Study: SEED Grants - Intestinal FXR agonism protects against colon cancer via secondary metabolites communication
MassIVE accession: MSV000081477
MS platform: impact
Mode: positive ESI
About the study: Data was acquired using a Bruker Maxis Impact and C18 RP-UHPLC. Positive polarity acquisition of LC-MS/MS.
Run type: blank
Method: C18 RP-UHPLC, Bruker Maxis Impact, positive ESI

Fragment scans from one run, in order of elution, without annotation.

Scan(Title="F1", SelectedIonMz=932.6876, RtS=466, mz_array=np.array([157.1215,932.6812,215.1625,115.0741,99.0812,233.1749,158.1251,159.1964,829.4717,216.1764,698.0614,118.0941,175.1281,142.0242]), intensity_array=np.array([100,22,17,15,13,13,7,6,5,5,5,5,5,5]))

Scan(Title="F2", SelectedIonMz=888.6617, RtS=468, mz_array=np.array([157.1223,888.6597,215.1638,115.0751,99.0799,117.0907,158.1258,175.1342,233.1737,273.2060,216.1687,331.2483,871.6272,309.2266]), intensity_array=np.array([100,47,37,15,12,10,9,7,7,6,4,4,4,3]))

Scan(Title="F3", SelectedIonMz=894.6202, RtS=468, mz_array=np.array([893.6166,894.6199]), intensity_array=np.array([100,50]))

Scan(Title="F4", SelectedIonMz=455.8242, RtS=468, mz_array=np.array([371.2410,232.1352,429.2812,157.1217,289.1345,447.2843,430.2842,290.1390,203.1137,172.0750,249.1012,211.0807,245.1026,325.8073]), intensity_array=np.array([100,53,45,43,42,41,40,36,33,26,25,21,21,20]))

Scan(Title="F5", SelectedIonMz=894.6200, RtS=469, mz_array=np.array([893.6161,894.6191]), intensity_array=np.array([100,52]))

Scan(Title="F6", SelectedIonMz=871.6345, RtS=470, mz_array=np.array([157.1223,115.0761,215.1636,175.1320,117.0895,99.0802,97.0661,158.1254,159.1385,160.1293,233.1701,216.1677,117.0613,592.7543]), intensity_array=np.array([100,24,13,10,9,8,5,5,4,3,3,3,2,2]))

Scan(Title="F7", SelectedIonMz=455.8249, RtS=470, mz_array=np.array([429.2810,411.2733,307.1451,203.1100,261.1559,389.2546,447.2903,353.2318,249.1017,157.1299,232.1342,347.1722,215.1214,270.9289]), intensity_array=np.array([100,91,87,72,67,66,63,57,54,50,46,44,40,40]))

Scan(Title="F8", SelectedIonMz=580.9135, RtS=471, mz_array=np.array([117.0901,175.1332,505.3383,233.1721,447.2932,389.2524,255.1525,371.2383,313.2006,331.2098,487.3197,563.3809,429.2828,545.3598]), intensity_array=np.array([100,56,41,41,33,29,29,25,24,23,21,20,18,16]))

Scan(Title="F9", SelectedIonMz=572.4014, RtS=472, mz_array=np.array([117.0923,389.2469,331.2119,447.2927,487.3165,313.2025,371.2407,505.3417,233.1737,175.1356,197.1111,429.2832,176.1402,115.0734]), intensity_array=np.array([100,78,49,48,43,41,41,38,35,33,30,28,21,21]))

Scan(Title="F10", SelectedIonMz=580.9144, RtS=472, mz_array=np.array([117.0893,447.2902,175.1328,505.3351,313.1973,389.2479,233.1746,563.3711,331.2104,390.2520,255.1568,545.3652,561.3592,371.2394]), intensity_array=np.array([100,97,79,72,71,69,44,33,31,31,24,24,21,21]))

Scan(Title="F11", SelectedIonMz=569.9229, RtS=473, mz_array=np.array([447.2915,175.1335,389.2503,117.0920,563.3777,505.3388,331.2105,115.0756,233.1737,313.1952,371.2449,157.1241,429.2788,506.3358]), intensity_array=np.array([100,95,95,85,67,57,47,39,32,31,28,27,25,24]))

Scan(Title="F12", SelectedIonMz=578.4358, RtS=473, mz_array=np.array([447.2945,389.2542,117.0909,175.1334,505.3391,575.8714,313.1974,371.2395,331.2086,563.3712,576.3779,576.8796,233.1719,561.3552]), intensity_array=np.array([100,92,73,69,60,51,34,28,26,26,25,25,22,19]))

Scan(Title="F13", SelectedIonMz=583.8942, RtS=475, mz_array=np.array([583.8936,447.2917,505.3367,389.2541,448.2970,331.2120,390.2556,563.3723,564.3738,117.0903,582.3751,445.2713,387.2336,340.1224]), intensity_array=np.array([100,11,9,8,7,6,5,5,4,3,3,3,2,2]))

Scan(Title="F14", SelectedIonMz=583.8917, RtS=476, mz_array=np.array([583.8943,389.2488,505.3464,371.2390,582.3753,448.2918,447.2865,506.3343,234.1802,313.1979,391.2481,387.2349,115.0757,564.3729]), intensity_array=np.array([100,13,12,8,7,6,5,5,5,5,5,5,5,5]))

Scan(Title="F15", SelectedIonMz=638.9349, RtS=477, mz_array=np.array([117.0534,175.1321,118.0608,117.0862,417.7039,545.3270,358.6670,561.3698,416.3153,135.0037,429.2433,133.9349,233.0271,636.9191]), intensity_array=np.array([100,28,27,25,25,24,23,23,22,22,21,21,21,21]))

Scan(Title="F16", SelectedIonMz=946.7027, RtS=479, mz_array=np.array([157.1212,946.7039,115.0768,158.1260,175.1319,273.2091,117.0899,99.0789,233.1789,215.1630,134.0697,623.0355,366.7204,181.1089]), intensity_array=np.array([100,53,28,19,13,13,13,11,9,9,7,6,6,5]))

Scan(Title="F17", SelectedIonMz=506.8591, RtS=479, mz_array=np.array([295.1866,157.1199,246.8853,385.7842,487.3363,469.2574,307.8757,430.2824,241.0952,491.3184,195.0479,115.0759,458.7109,429.2775]), intensity_array=np.array([100,65,64,51,50,49,46,45,44,43,42,42,40,39]))

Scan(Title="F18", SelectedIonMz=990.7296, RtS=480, mz_array=np.array([157.1207,990.7341,273.2101,215.1707,158.1260,115.0749,175.1299,295.1052,99.0868,233.1797,117.0802,912.6202,371.1579,508.0625]), intensity_array=np.array([100,32,17,16,16,14,14,10,8,7,7,7,6,6]))

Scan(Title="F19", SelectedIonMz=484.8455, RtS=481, mz_array=np.array([157.1213,429.2803,466.8083,353.2253,371.2314,295.1923,255.1591,215.1650,347.1776,411.2674,247.0838,97.0644,438.2974,375.7535]), intensity_array=np.array([100,72,67,60,59,54,49,48,47,46,43,35,33,32]))

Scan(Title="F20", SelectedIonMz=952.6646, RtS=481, mz_array=np.array([952.6622,157.1206,948.7112]), intensity_array=np.array([100,1,1]))

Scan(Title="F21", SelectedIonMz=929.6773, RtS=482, mz_array=np.array([157.1222,115.0750,215.1648,175.1315,117.0936,158.1326,273.2029,233.1745,97.0687,81.0704,291.2141,159.1193,216.1713,357.1630]), intensity_array=np.array([100,27,16,13,12,9,5,5,3,3,3,3,3,2]))

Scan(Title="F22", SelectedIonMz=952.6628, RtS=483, mz_array=np.array([951.6589,952.6625,951.8033,951.8705]), intensity_array=np.array([100,56,1,1]))

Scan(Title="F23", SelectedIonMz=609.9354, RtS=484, mz_array=np.array([117.0905,175.1319,233.1773,313.1991,389.2495,563.3735,447.2957,505.3327,429.2891,603.4059,331.2121,291.2145,157.1226,448.2967]), intensity_array=np.array([100,66,55,48,41,40,28,26,25,24,23,23,21,18]))

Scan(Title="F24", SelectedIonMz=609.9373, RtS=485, mz_array=np.array([447.2927,389.2509,117.0921,175.1331,563.3779,233.1756,331.2099,505.3347,371.2401,255.1582,313.1984,448.2953,429.2844,503.3196]), intensity_array=np.array([100,92,87,80,63,59,56,41,38,38,31,29,19,19]))

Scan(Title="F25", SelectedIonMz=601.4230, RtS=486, mz_array=np.array([117.0907,447.2910,175.1323,389.2526,505.3415,255.1565,313.2006,563.3768,564.3763,429.2812,331.2106,157.1237,115.0769,371.2427]), intensity_array=np.array([100,82,74,68,52,43,36,33,30,29,29,28,27,25]))

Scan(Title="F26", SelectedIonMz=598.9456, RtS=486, mz_array=np.array([117.0919,389.2509,233.1765,447.2972,175.1326,563.3818,505.3393,115.0767,371.2444,331.2115,387.2346,215.1629,545.3702,99.0807]), intensity_array=np.array([100,69,48,43,42,41,37,25,21,20,18,18,17,16]))

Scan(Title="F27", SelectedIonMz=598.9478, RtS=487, mz_array=np.array([389.2506,447.2923,505.3388,115.0768,233.1742,563.3845,175.1359,331.2125,117.0914,157.1217,371.2411,99.0838,255.1543,545.3762]), intensity_array=np.array([100,58,48,36,34,32,31,28,26,25,22,18,15,14]))

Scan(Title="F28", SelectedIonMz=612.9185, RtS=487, mz_array=np.array([612.9173,389.2547,563.3782,505.3355,331.2078,447.2954,611.3987,506.3409,117.0902,448.3018,564.3792,233.1703,371.2350,503.3250]), intensity_array=np.array([100,9,8,7,6,5,5,5,4,4,3,3,3,2]))

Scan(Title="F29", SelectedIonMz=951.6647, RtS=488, mz_array=np.array([951.6617,949.6465,735.4579,87.1045,415.2557,99.0844,338.2135,773.5058,949.7466,515.2398,684.5598,930.7106,157.1202,799.3526]), intensity_array=np.array([100,38,4,4,4,4,3,3,3,3,3,3,3,3]))

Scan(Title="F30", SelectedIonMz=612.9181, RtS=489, mz_array=np.array([612.9167,389.2489,611.4077,505.3432,313.1971,563.3753,447.2887,133.0895,610.4097,233.1719,331.2047,593.3602,448.2950,204.1065]), intensity_array=np.array([100,40,31,22,18,18,14,12,11,11,11,10,10,10]))

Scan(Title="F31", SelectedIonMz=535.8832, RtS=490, mz_array=np.array([429.2799,115.0755,180.9164,533.3301,157.1257,266.8634,439.0467,254.1427,175.1395,500.3678,384.2736,411.2681,434.6661,107.0709]), intensity_array=np.array([100,82,60,56,50,50,48,48,45,44,43,43,43,42]))

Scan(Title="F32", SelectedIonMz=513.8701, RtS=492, mz_array=np.array([157.1241,115.0752,429.2868,389.2543,447.2932,297.1930,203.1146,215.1636,114.9566,195.0399,292.8516,307.8150,369.7209,487.3206]), intensity_array=np.array([100,65,59,43,43,39,37,33,31,30,29,29,29,28]))

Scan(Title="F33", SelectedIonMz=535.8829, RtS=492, mz_array=np.array([157.1224,371.2393,429.2827,115.0784,411.2716,241.0747,491.3260,487.3331,291.0317,482.2787,117.0928,175.0752,321.0846,332.7419]), intensity_array=np.array([100,38,37,30,29,27,27,26,25,25,23,23,23,22]))

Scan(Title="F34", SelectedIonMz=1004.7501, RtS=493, mz_array=np.array([157.1235,1004.7523,215.1626,273.2099,115.0758,175.1370,233.1756,117.0939,291.2186,331.2479,99.0775,367.2699,987.7178,158.1271]), intensity_array=np.array([100,75,35,15,14,10,9,7,6,5,5,4,4,3]))

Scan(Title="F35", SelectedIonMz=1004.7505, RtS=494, mz_array=np.array([157.1230,1004.7491,215.1647,233.1766,117.0923,115.0766,158.1279,175.1338,331.2481,273.2085,291.2164,216.1684,389.2933,407.3022]), intensity_array=np.array([100,64,26,10,10,9,8,8,5,5,4,4,4,2]))

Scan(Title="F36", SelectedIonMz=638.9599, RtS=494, mz_array=np.array([175.1335,117.0906,233.1754,331.2084,505.3429,447.2992,313.2047,291.2128,429.2813,176.1382,487.3215,545.3716,255.1548,621.4156]), intensity_array=np.array([100,63,54,33,32,32,29,26,22,22,21,21,20,18]))

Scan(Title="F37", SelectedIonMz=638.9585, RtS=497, mz_array=np.array([117.0912,175.1333,233.1749,505.3379,447.2910,389.2488,313.2011,563.3776,621.4171,371.2424,331.2100,115.0764,390.2569,487.3245]), intensity_array=np.array([100,77,66,64,51,48,42,40,35,34,31,28,27,23]))

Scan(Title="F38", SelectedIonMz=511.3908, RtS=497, mz_array=np.array([429.2875,157.1213,117.0892,115.0755,505.3341,255.1578,251.1889,469.3189,371.2328,215.1672,313.1962,295.1904,487.3316,331.2233]), intensity_array=np.array([100,98,68,55,44,42,39,38,37,32,29,28,24,22]))

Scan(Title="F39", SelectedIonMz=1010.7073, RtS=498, mz_array=np.array([1009.7039,1010.7081,1009.6019,1009.8971,1011.1086]), intensity_array=np.array([100,60,1,1,1]))

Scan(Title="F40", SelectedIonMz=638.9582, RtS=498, mz_array=np.array([389.2518,447.2964,505.3354,117.0905,621.4212,175.1328,233.1779,563.3781,313.2002,331.2083,429.2814,115.0791,291.2173,371.2386]), intensity_array=np.array([100,82,68,60,54,53,45,42,26,26,19,18,18,18]))

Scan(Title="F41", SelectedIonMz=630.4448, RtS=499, mz_array=np.array([447.2932,505.3343,389.2513,563.3773,621.4199,233.1730,313.1998,331.2114,117.0921,175.1313,115.0755,545.3621,564.3769,157.1240]), intensity_array=np.array([100,80,68,59,52,34,34,32,27,26,25,24,22,22]))

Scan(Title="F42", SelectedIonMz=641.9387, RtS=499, mz_array=np.array([641.9393,505.3390,447.2905,640.4294,563.3835,564.3795,117.0914,331.2056,175.1325,621.4189,313.2027,506.3366,389.2546,448.3000]), intensity_array=np.array([100,13,11,7,6,5,4,4,4,3,3,3,3,2]))

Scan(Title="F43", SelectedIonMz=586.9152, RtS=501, mz_array=np.array([157.1232,117.0935,487.3251,233.1682,218.1105,204.0931,105.0358,158.1273,215.1640,236.8682,429.2884,165.1062,537.3593,295.1115]), intensity_array=np.array([100,80,53,47,44,42,39,38,38,38,37,37,37,35]))

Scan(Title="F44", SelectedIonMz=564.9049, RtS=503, mz_array=np.array([310.3115,157.1229,282.2733,371.2398,429.2906,423.8228,233.1702,487.3250,115.0712,527.3558,433.2714,302.8547,317.2019,538.5168]), intensity_array=np.array([100,97,82,59,48,47,47,47,40,40,38,34,34,32]))

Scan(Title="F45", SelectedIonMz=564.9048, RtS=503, mz_array=np.array([157.1236,233.1779,371.2475,282.2803,429.2863,310.3176,527.3440,372.2412,115.0738,99.0816,313.1895,562.0247,311.3104,529.3663]), intensity_array=np.array([100,91,50,49,46,44,44,43,43,42,42,33,28,28]))

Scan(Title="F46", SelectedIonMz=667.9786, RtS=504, mz_array=np.array([622.0281,117.0919,175.1316,233.1747,563.3783,661.4489,603.4122,621.4226,623.0413,389.2552,103.0762,372.2508,108.0859,505.3503]), intensity_array=np.array([100,92,88,29,27,25,25,25,22,21,19,18,16,16]))

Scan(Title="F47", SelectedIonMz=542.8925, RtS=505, mz_array=np.array([157.1230,429.2885,371.2428,115.0737,487.3299,295.1931,233.1752,117.0924,215.1654,353.2301,99.0814,411.2699,527.3550,313.2033]), intensity_array=np.array([100,48,40,38,36,28,26,24,22,21,20,20,17,16]))

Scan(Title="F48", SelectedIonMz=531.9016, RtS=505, mz_array=np.array([157.1244,117.0922,429.2892,115.0764,295.1877,371.2490,233.1742,487.3306,353.2307,469.3132,215.1690,411.2809,527.3606,273.2100]), intensity_array=np.array([100,34,33,30,24,24,22,21,19,14,11,9,9,8]))

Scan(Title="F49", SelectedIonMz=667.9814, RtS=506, mz_array=np.array([175.1341,117.0918,233.1773,389.2578,505.3398,313.1998,622.0326,487.3215,255.1586,447.2949,429.2878,291.2232,331.2121,186.1267]), intensity_array=np.array([100,80,40,27,26,26,23,21,20,18,18,17,15,14]))

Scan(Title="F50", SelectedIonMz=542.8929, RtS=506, mz_array=np.array([157.1238,115.0765,429.2854,371.2451,487.3292,353.2316,389.2536,447.2977,295.1901,505.3445,175.1361,524.8488,158.1295,524.3481]), intensity_array=np.array([100,47,46,34,28,27,20,20,18,18,17,17,16,16]))

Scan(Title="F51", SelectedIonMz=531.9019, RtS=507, mz_array=np.array([157.1233,115.0783,429.2890,371.2448,295.1915,233.1748,353.2318,175.1351,487.3267,117.0938,469.3157,158.1289,215.1677,313.2026]), intensity_array=np.array([100,62,49,36,34,30,26,25,24,21,17,16,14,12]))

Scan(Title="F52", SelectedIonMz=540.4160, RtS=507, mz_array=np.array([157.1239,371.2421,429.2842,117.0904,215.1658,115.0770,295.1874,353.2359,233.1762,469.3166,411.2767,487.3282,175.1336,389.2520]), intensity_array=np.array([100,43,32,32,30,28,25,22,22,22,21,19,14,11]))

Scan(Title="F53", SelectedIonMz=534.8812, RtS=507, mz_array=np.array([157.1237,115.0766,429.2854,353.2338,371.2461,487.3282,295.1932,117.0920,411.2756,469.3196,215.1648,430.2916,488.3383,158.1259]), intensity_array=np.array([100,63,59,51,42,36,34,33,25,22,19,16,16,15]))

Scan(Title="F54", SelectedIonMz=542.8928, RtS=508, mz_array=np.array([157.1236,429.2863,295.1916,371.2422,115.0773,353.2316,524.3479,215.1647,487.3301,505.3368,233.1734,411.2737,158.1275,389.2486]), intensity_array=np.array([100,28,27,26,26,23,20,19,19,15,13,11,11,10]))

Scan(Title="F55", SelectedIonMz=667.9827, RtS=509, mz_array=np.array([117.0921,505.3351,175.1348,389.2542,447.2941,233.1757,622.0320,371.2447,313.2047,563.3783,506.3410,429.2917,331.2152,621.4221]), intensity_array=np.array([100,88,85,78,77,68,52,39,37,36,34,31,29,29]))

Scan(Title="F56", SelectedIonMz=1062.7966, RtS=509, mz_array=np.array([157.1238,1062.7948,215.1653,158.1286,233.1785,115.0772,175.1351,273.2078,117.0923,291.2197,99.0831,234.1793,231.1601,309.2300]), intensity_array=np.array([100,47,37,12,10,9,8,6,5,4,4,3,3,2]))

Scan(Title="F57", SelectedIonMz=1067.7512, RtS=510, mz_array=np.array([1067.7510,157.1279,1065.7423,1064.8156,99.0818,1063.8129,175.1415,644.0064,233.1927,877.9950,115.0758,93.0131,175.0988,449.3335]), intensity_array=np.array([100,2,2,2,2,1,1,1,1,1,1,1,1,1]))

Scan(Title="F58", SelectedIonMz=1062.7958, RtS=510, mz_array=np.array([157.1233,1062.7946,215.1686,99.0821,115.0779,101.0983,291.2179,117.0895,273.2062,216.1716,158.1362,175.1320,389.2901,157.1529]), intensity_array=np.array([100,58,17,10,10,8,8,7,7,7,6,5,5,5]))

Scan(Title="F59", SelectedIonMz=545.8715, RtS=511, mz_array=np.array([545.8710,544.3610,429.2889,157.1220,115.0781,371.2634,524.3498,295.1848,505.3532,326.9436,314.7486,197.1132,269.0930,345.8555]), intensity_array=np.array([100,14,6,5,5,4,4,4,3,3,3,3,3,3]))

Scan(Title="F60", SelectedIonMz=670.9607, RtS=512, mz_array=np.array([670.9620,669.4534,389.2489,563.3887,157.1317,313.2018,117.0929,371.2400,357.1524,161.0509,622.4308,331.2018,447.2865,561.3634]), intensity_array=np.array([100,67,12,10,10,8,8,8,8,8,7,7,7,7]))

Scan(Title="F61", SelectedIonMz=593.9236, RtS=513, mz_array=np.array([157.1212,115.0753,469.3177,175.1361,353.2286,489.3466,470.3124,590.9064,429.2870,295.1910,215.1636,591.3353,528.3521,434.3078]), intensity_array=np.array([100,89,66,63,62,58,56,53,52,52,50,50,46,43]))

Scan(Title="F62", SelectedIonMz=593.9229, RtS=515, mz_array=np.array([429.2844,157.1238,117.0908,115.0745,295.1813,175.1344,371.2376,89.0625,353.2280,203.0978,185.0473,330.1378,174.0708,482.7155]), intensity_array=np.array([100,91,81,57,34,33,33,31,27,26,25,24,24,23]))

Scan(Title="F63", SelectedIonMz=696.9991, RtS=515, mz_array=np.array([175.1330,117.0916,233.1740,389.2537,447.2866,255.1531,371.2462,563.3711,291.2158,313.1984,157.1208,429.2912,331.2157,487.3180]), intensity_array=np.array([100,84,81,41,32,32,30,30,28,25,25,20,18,17]))

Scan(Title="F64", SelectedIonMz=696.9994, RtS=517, mz_array=np.array([233.1758,117.0918,175.1336,563.3788,389.2503,255.1570,429.2840,291.2172,447.2937,313.1988,371.2411,679.4537,505.3366,621.4111]), intensity_array=np.array([100,93,87,36,35,35,31,30,30,30,29,28,26,20]))

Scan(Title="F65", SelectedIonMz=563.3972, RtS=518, mz_array=np.array([157.1232,429.2805,371.2415,115.0758,117.0921,353.2307,295.1876,487.3243,411.2700,215.1637,175.1332,430.2896,527.3572,310.3105]), intensity_array=np.array([100,47,42,39,36,26,24,24,21,21,18,16,16,15]))

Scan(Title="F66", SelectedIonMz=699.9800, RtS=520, mz_array=np.array([699.9789,389.2497,447.2937,698.4711,505.3338,621.4164,175.1339,563.3777,117.0923,679.4575,390.2580,233.1750,564.3848,545.3684]), intensity_array=np.array([100,8,7,6,5,5,4,3,3,3,3,3,3,2]))

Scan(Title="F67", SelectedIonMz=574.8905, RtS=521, mz_array=np.array([574.8900,429.2812,573.3799,157.1229,353.2350,487.3210,115.0756,553.3712,527.3505,295.1917,563.3847,505.3375,371.2442,553.8723]), intensity_array=np.array([100,4,4,3,3,3,3,2,2,2,2,2,2,2]))

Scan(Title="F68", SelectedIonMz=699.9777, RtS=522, mz_array=np.array([699.9790,698.4677,389.2504,563.3796,447.2953,505.3337,331.2095,313.2037,506.3368,679.4653,157.1233,621.4243,371.2346,175.1380]), intensity_array=np.array([100,20,10,9,8,8,6,5,5,5,4,4,4,3]))

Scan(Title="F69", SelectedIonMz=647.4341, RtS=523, mz_array=np.array([647.4323,157.1224,626.4019,371.2444,644.7474,99.0820,255.1992,295.1091,593.3807,101.0606,643.4312,175.1376,228.0240,609.3600]), intensity_array=np.array([100,12,9,6,5,4,4,4,4,4,4,4,4,4]))

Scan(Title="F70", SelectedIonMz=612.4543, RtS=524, mz_array=np.array([157.1236,117.0909,261.1330,115.0784,175.1301,233.1726,295.1903,429.2759,371.2441,291.2171,585.3968,353.2249,610.4600,81.0726]), intensity_array=np.array([100,21,18,18,17,16,13,13,12,12,12,10,9,8]))

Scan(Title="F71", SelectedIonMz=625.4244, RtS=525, mz_array=np.array([622.0314,625.4241,623.0344,540.0092,477.9898,541.0109,393.9720,558.0184,455.9906,157.1200,475.9976,429.2835,415.9758,478.9917]), intensity_array=np.array([100,37,31,11,6,5,3,3,3,3,3,2,2,2]))

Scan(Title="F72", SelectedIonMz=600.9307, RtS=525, mz_array=np.array([157.1237,115.0764,429.2881,353.2360,430.2880,371.2457,487.3237,117.0914,175.1281,215.1609,99.0813,585.4014,545.3689,411.2688]), intensity_array=np.array([100,51,34,30,22,21,19,18,16,16,15,15,15,15]))

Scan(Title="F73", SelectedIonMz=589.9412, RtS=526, mz_array=np.array([157.1230,371.2412,233.1768,429.2816,117.0900,587.5468,487.3238,115.0777,215.1653,175.1337,295.1866,158.1242,545.3684,527.3546]), intensity_array=np.array([100,31,25,25,22,19,17,16,15,14,13,13,12,12]))

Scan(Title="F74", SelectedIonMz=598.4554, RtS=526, mz_array=np.array([157.1222,117.0919,215.1654,233.1750,429.2832,175.1324,371.2386,158.1274,115.0762,353.2316,563.3740,469.3207,487.3282,295.1946]), intensity_array=np.array([100,47,39,32,29,25,23,19,16,16,16,14,12,11]))

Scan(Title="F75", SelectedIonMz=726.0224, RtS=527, mz_array=np.array([175.1329,117.0912,233.1756,291.2151,505.3374,331.2096,313.1980,389.2502,447.2922,429.2887,621.4110,545.3669,371.2401,349.2609]), intensity_array=np.array([100,96,95,44,33,32,30,30,22,22,21,21,20,17]))

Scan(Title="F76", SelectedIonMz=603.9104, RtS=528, mz_array=np.array([603.9114,157.1234,429.2838,582.3861,371.2374,582.8929,353.2267,215.1656,372.2466,430.2874]), intensity_array=np.array([100,4,2,2,2,1,1,1,1,1]))

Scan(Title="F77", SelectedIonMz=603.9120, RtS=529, mz_array=np.array([603.9116,157.1239,371.2426,487.3242,582.3846,353.2294,411.2733,582.8859,429.2841,115.0755,505.3376,430.2826,527.3505]), intensity_array=np.array([100,3,2,2,2,2,1,1,1,1,1,1,1]))

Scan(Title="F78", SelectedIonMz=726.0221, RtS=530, mz_array=np.array([175.1332,117.0914,233.1755,447.2944,389.2529,563.3799,505.3368,313.2004,679.4592,331.2083,255.1550,371.2420,621.4225,291.2188]), intensity_array=np.array([100,87,66,65,57,41,40,34,29,22,21,21,20,19]))

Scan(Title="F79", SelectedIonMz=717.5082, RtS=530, mz_array=np.array([117.0909,175.1318,233.1748,505.3360,447.2952,157.1219,563.3779,389.2511,115.0763,679.4665,313.2018,255.1553,621.4214,331.2146]), intensity_array=np.array([100,93,54,49,45,38,38,38,35,35,29,26,24,23]))

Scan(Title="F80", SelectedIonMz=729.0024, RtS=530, mz_array=np.array([729.0012,117.0918,389.2499,175.1327,447.2925,505.3340,563.3812,233.1766,621.4233,727.4913,679.4662,331.2108,448.2971,429.2851]), intensity_array=np.array([100,7,6,6,6,6,4,3,3,3,3,3,2,2]))

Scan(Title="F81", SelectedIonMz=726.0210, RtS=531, mz_array=np.array([175.1336,117.0924,447.2926,621.4209,389.2527,233.1752,505.3361,313.2012,679.4633,371.2454,563.3781,291.2159,564.3882,331.2097]), intensity_array=np.array([100,79,68,66,60,58,49,38,33,32,31,26,26,24]))

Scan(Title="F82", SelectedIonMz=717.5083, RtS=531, mz_array=np.array([389.2527,175.1334,233.1762,505.3356,621.4193,117.0922,563.3715,447.2935,313.1969,157.1215,255.1564,331.2105,371.2449,429.2787]), intensity_array=np.array([100,82,75,63,62,58,44,38,35,28,27,24,24,21]))

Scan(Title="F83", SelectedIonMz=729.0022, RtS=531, mz_array=np.array([729.0021,727.4929,447.2953,505.3334,563.3751,389.2556,117.0918,175.1334,331.2112,680.4701,313.2018,621.4158,291.2150,622.4204]), intensity_array=np.array([100,19,10,10,9,8,6,4,4,4,4,3,3,3]))

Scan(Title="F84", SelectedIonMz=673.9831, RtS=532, mz_array=np.array([157.1256,429.2860,411.2750,117.0905,175.1375,371.2454,233.1768,115.0771,669.0812,232.1661,548.5722,164.0407,273.2055,103.0395]), intensity_array=np.array([100,57,48,32,32,30,27,26,25,25,25,25,23,23]))

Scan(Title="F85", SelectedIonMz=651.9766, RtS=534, mz_array=np.array([157.1268,648.9537,115.0796,429.2933,295.1956,215.1685,371.2455,296.1947,649.7733,159.1515,649.4526,633.4280,649.9595,215.8975]), intensity_array=np.array([100,72,58,43,36,36,36,30,22,20,19,19,19,19]))

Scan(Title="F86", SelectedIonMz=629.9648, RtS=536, mz_array=np.array([157.1263,215.1692,117.0935,115.0787,371.2463,353.2351,429.2949,487.3292,97.0670,291.2244,233.1794,295.1957,411.2841,273.2085]), intensity_array=np.array([100,35,29,28,23,23,22,22,16,15,15,14,10,10]))

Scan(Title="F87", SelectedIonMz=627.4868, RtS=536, mz_array=np.array([157.1264,115.0780,371.2489,429.2936,117.0937,215.1673,233.1784,353.2333,487.3316,175.1365,158.1292,234.1800,621.4249,625.4298]), intensity_array=np.array([100,41,35,35,34,32,30,27,23,22,17,14,13,12]))

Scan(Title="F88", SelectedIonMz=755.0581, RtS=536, mz_array=np.array([175.1359,233.1779,117.0952,447.3037,313.2032,291.2246,255.1607,115.0771,331.2191,176.1384,157.1265,563.3877,234.1836,505.3431]), intensity_array=np.array([100,84,83,29,27,23,22,19,19,18,17,17,17,16]))

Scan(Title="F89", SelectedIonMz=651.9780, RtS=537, mz_array=np.array([157.1233,429.2919,115.0783,295.1877,215.1791,117.0951,342.2303,380.8268,273.2106,545.3651,411.2755,371.2564,170.0747,233.1700]), intensity_array=np.array([100,52,51,44,42,37,33,28,27,24,23,23,22,22]))

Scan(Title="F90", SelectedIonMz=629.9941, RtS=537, mz_array=np.array([157.1327,215.1801,429.3110,371.2653,115.0821,295.2066,487.3559,117.0994,411.2992,233.1922,353.2542,158.1365,621.4631,527.3945]), intensity_array=np.array([100,35,28,27,26,21,19,17,15,14,14,13,12,11]))

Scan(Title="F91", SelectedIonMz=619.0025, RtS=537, mz_array=np.array([157.1329,540.0442,117.0985,115.0829,175.1435,371.2656,429.3129,558.0546,233.1931,478.0187,215.1790,353.2533,393.9955,527.3903]), intensity_array=np.array([100,49,37,29,26,26,26,23,23,22,21,19,16,16]))
